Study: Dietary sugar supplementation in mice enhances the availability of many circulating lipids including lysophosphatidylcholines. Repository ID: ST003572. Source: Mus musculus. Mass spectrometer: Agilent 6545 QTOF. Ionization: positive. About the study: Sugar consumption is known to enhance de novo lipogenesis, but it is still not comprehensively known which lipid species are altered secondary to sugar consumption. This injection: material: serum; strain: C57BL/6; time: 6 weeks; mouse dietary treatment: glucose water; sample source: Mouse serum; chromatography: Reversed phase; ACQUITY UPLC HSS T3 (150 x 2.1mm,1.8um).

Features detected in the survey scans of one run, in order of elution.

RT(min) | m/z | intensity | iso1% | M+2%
15.28 | 553.4 | 4.7e2 | - | -
15.28 | 736.6 | 4.4e2 | - | -
15.30 | 283.3 | 8.0e2 | - | -
15.30 | 284.3 | 4.0e2 | - | -
15.31 | 808.6 | 8.2e2 | 44 | -
15.31 | 908.5 | 3.8e2 | - | -
15.31 | 892.5 | 3.5e2 | - | -
15.32 | 734.6 | 6.1e2 | 50 | -
15.36 | 572.4 | 4.5e2 | - | -
15.37 | 332.3 | 8.6e2 | - | -
15.38 | 318.3 | 1.7e3 | - | -
15.39 | 425.4 | 2.8e2 | - | -
15.40 | 319.3 | 4.2e2 | - | -
15.40 | 704.5 | 3.9e2 | - | -
15.43 | 513.3 | 4.5e2 | - | -
15.43 | 616.5 | 4.7e2 | - | -
15.44 | 422.4 | 6.3e2 | - | -
15.45 | 716.4 | 4.0e2 | - | -
15.47 | 447.3 | 3.2e2 | - | -
15.49 | 608.5 | 3.4e2 | - | -
15.50 | 558.3 | 4.0e2 | - | -
15.51 | 804.6 | 7.7e2 | 58 | -
15.52 | 607.5 | 7.7e2 | - | -
15.52 | 565.5 | 2.9e2 | - | -
15.52 | 551.5 | 6.2e2 | - | -
15.53 | 286.9 | 4.0e2 | - | -
15.53 | 704.5 | 3.5e2 | - | -
15.54 | 464.4 | 5.7e2 | - | -
15.54 | 768.6 | 3.4e2 | - | -
15.56 | 486.4 | 6.2e2 | - | -
15.57 | 660.5 | 4.5e2 | - | -
15.61 | 832.6 | 3.9e2 | - | -
15.61 | 224.9 | 3.8e2 | - | -
15.64 | 708.5 | 4.3e2 | - | -
15.64 | 383.3 | 3.6e2 | - | -
15.64 | 440.4 | 2.7e2 | - | -
15.66 | 445.4 | 6.6e2 | - | -
15.66 | 744.5 | 3.4e2 | - | -
15.67 | 740.6 | 5.1e2 | - | -
15.67 | 430.4 | 4.1e2 | - | -
15.68 | 718.6 | 2.9e2 | - | -
15.69 | 637.5 | 3.7e2 | - | -
15.69 | 832.6 | 3.2e2 | - | -
15.69 | 547.4 | 2.8e2 | - | -
15.70 | 766.5 | 4.4e2 | - | -
15.71 | 744.5 | 6.7e2 | - | -
15.72 | 778.5 | 8.4e2 | 49 | -
15.72 | 794.6 | 4.7e2 | - | -
15.72 | 654.5 | 4.1e2 | - | -
15.72 | 945.5 | 3.5e2 | - | -
15.72 | 901.5 | 5.2e2 | - | -
15.72 | 848.5 | 4.6e2 | - | -
15.72 | 923.5 | 4.3e2 | - | -
15.72 | 832.6 | 3.6e2 | - | -
15.73 | 810.5 | 4.2e2 | - | -
15.74 | 864.6 | 9.9e2 | - | -
15.74 | 793.5 | 7.1e2 | - | -
15.74 | 741.5 | 5.8e2 | - | -
15.74 | 484.4 | 3.8e2 | - | -
15.74 | 745.6 | 3.4e2 | - | -
15.75 | 887.5 | 8.2e2 | - | -
15.75 | 777.6 | 8.2e2 | - | -
15.75 | 777.1 | 5.4e2 | 74 | -
15.75 | 1049.5 | 3.5e2 | - | -
15.76 | 846.5 | 1.0e3 | - | -
15.76 | 915.5 | 3.9e2 | - | -
15.76 | 1531.1 | 3.5e2 | 96 | -
15.77 | 1180.3 | 7.3e2 | - | -
15.77 | 1179.8 | 4.6e2 | 95 | -
15.77 | 528.4 | 4.4e2 | - | -
15.77 | 965.5 | 2.9e2 | - | -
15.77 | 1509.1 | 5.2e2 | - | -
15.77 | 1006.5 | 4.1e2 | - | -
15.78 | 651.5 | 6.9e2 | 46 | -
15.79 | 933.5 | 3.7e2 | - | -
15.80 | 928.6 | 8.1e2 | 68 | -
15.80 | 1623.6 | 5.5e2 | 102 | -
15.80 | 1510.1 | 5.2e2 | - | -
15.80 | 911.6 | 5.1e2 | - | -
15.80 | 1260.8 | 4.1e2 | - | -
15.80 | 1320.3 | 3.8e2 | - | -
15.80 | 851.6 | 3.7e2 | - | -
15.81 | 818.1 | 1.3e3 | - | -
15.81 | 184.1 | 1.3e3 | - | -
15.81 | 783.6 | 1.0e3 | 33 | -
15.81 | 1330.3 | 4.8e2 | 124 | -
15.81 | 1274.8 | 4.4e2 | - | -
15.81 | 1583.1 | 2.9e2 | - | -
15.81 | 1634.6 | 1.7e3 | 76 | 23
15.81 | 817.6 | 1.3e3 | 69 | -
15.81 | 1624.1 | 6.6e2 | - | -
15.81 | 1266.3 | 6.6e2 | - | -
15.81 | 776.6 | 6.6e2 | - | -
15.81 | 1220.8 | 5.6e2 | - | -
15.81 | 1265.3 | 4.2e2 | - | -
15.81 | 826.0 | 4.1e2 | - | -
15.81 | 1623.1 | 4.0e2 | - | -
15.81 | 825.5 | 4.0e2 | - | -
15.81 | 890.5 | 3.6e2 | - | -
15.81 | 847.5 | 3.6e2 | - | -
15.82 | 1265.8 | 6.7e2 | 40 | -
15.82 | 1330.8 | 6.5e2 | 55 | -
15.82 | 1220.3 | 4.4e2 | - | -
15.82 | 318.3 | 4.3e2 | - | -
15.82 | 1274.3 | 4.2e2 | - | -
15.83 | 1319.3 | 3.1e2 | - | -
15.84 | 1319.8 | 4.6e2 | 70 | -
15.84 | 1342.3 | 4.3e2 | - | -
15.84 | 1341.8 | 4.2e2 | - | -
15.85 | 830.1 | 9.7e2 | - | -
15.85 | 928.0 | 5.4e2 | - | -
15.86 | 1027.5 | 7.3e2 | - | -
15.86 | 927.5 | 4.9e2 | - | -
15.86 | 893.5 | 3.3e2 | - | -
15.87 | 850.6 | 7.7e2 | - | -
15.87 | 706.6 | 6.5e2 | 55 | -
15.87 | 770.6 | 4.7e2 | - | -
15.87 | 939.0 | 4.6e2 | - | -
15.88 | 886.5 | 1.4e3 | - | -
15.88 | 1026.5 | 1.3e3 | - | -
15.88 | 898.5 | 7.5e2 | - | -
15.88 | 1048.5 | 7.3e2 | - | -
15.88 | 964.5 | 6.8e2 | 52 | -
15.88 | 865.6 | 6.4e2 | - | -
15.88 | 938.5 | 4.9e2 | - | -
15.89 | 465.4 | 8.3e2 | - | -
15.89 | 888.5 | 5.4e2 | 54 | -
15.90 | 552.5 | 9.3e2 | - | -
15.90 | 791.5 | 2.6e2 | - | -
15.91 | 1049.5 | 4.0e2 | - | -
15.91 | 716.5 | 4.8e2 | - | -
15.91 | 620.5 | 4.4e2 | - | -
15.91 | 566.5 | 4.2e2 | - | -
15.91 | 610.5 | 3.3e2 | - | -
15.91 | 792.6 | 2.9e2 | - | -
15.92 | 487.4 | 4.7e2 | - | -
15.92 | 553.5 | 3.8e2 | - | -
15.93 | 841.6 | 6.5e2 | - | -
15.93 | 445.4 | 5.0e2 | - | -
15.93 | 786.6 | 2.9e2 | - | -
15.94 | 738.6 | 1.5e3 | - | -
15.94 | 842.1 | 7.3e2 | - | -
15.94 | 199.0 | 4.4e2 | - | -
15.95 | 577.5 | 4.9e2 | - | -
15.96 | 716.6 | 6.7e2 | 66 | -
15.96 | 430.4 | 2.8e2 | - | -
15.96 | 842.6 | 4.6e2 | - | -
15.97 | 870.5 | 9.9e2 | 54 | -
15.98 | 939.5 | 8.4e2 | 64 | -
15.98 | 739.6 | 6.3e2 | - | -
15.98 | 1052.5 | 5.2e2 | - | -
15.98 | 852.7 | 4.4e2 | - | -
15.98 | 805.6 | 4.0e2 | - | -
15.98 | 836.6 | 3.9e2 | - | -
15.99 | 922.6 | 1.2e3 | 59 | -
15.99 | 890.6 | 3.7e2 | - | -
15.99 | 1074.5 | 2.8e2 | - | -
16.00 | 751.6 | 6.3e2 | - | -
16.00 | 1030.5 | 5.2e2 | 66 | -
16.01 | 242.9 | 8.3e2 | - | -
16.01 | 264.9 | 3.9e2 | - | -
16.01 | 990.5 | 2.6e2 | - | -
16.02 | 752.6 | 4.0e2 | - | -
16.03 | 220.9 | 7.1e2 | - | -
16.06 | 754.5 | 1.5e3 | 39 | -
16.06 | 1107.5 | 5.3e2 | - | -
16.06 | 791.5 | 4.1e2 | - | -
16.06 | 660.5 | 3.7e2 | - | -
16.07 | 1085.5 | 5.1e2 | - | -
16.07 | 528.4 | 4.0e2 | - | -
16.08 | 835.6 | 1.3e3 | - | -
16.08 | 770.6 | 5.6e2 | - | -
16.09 | 925.5 | 1.0e3 | - | -
16.09 | 858.6 | 3.6e2 | 82 | -
16.09 | 757.6 | 3.4e2 | - | -
16.10 | 429.4 | 1.3e3 | 31 | -
16.10 | 625.6 | 3.8e2 | - | -
16.11 | 703.6 | 1.5e3 | 46 | -
16.11 | 369.4 | 3.2e2 | - | -
16.11 | 926.5 | 5.4e2 | - | -
16.11 | 716.4 | 3.8e2 | - | -
16.13 | 1514.1 | 3.6e2 | - | -
16.15 | 184.1 | 1.4e3 | - | -
16.15 | 1615.2 | 2.7e2 | - | -
16.16 | 1669.1 | 8.0e2 | 101 | -
16.16 | 1691.1 | 4.8e2 | - | -
16.16 | 1515.1 | 3.6e2 | - | -
16.16 | 851.6 | 2.8e2 | - | -
16.17 | 566.5 | 3.7e2 | - | -
16.19 | 1692.1 | 4.4e2 | 64 | -
16.20 | 826.6 | 1.3e3 | 45 | -
16.20 | 794.1 | 1.0e3 | - | -
16.20 | 980.5 | 1.4e3 | - | -
16.20 | 840.6 | 1.4e3 | 53 | 16
16.20 | 1590.1 | 7.0e2 | 66 | -
16.20 | 1259.3 | 4.8e2 | - | -
16.20 | 1258.8 | 3.6e2 | 108 | -
16.21 | 1586.1 | 1.5e3 | 99 | -
16.21 | 1195.8 | 1.4e3 | 41 | -
16.21 | 793.6 | 1.3e3 | - | -
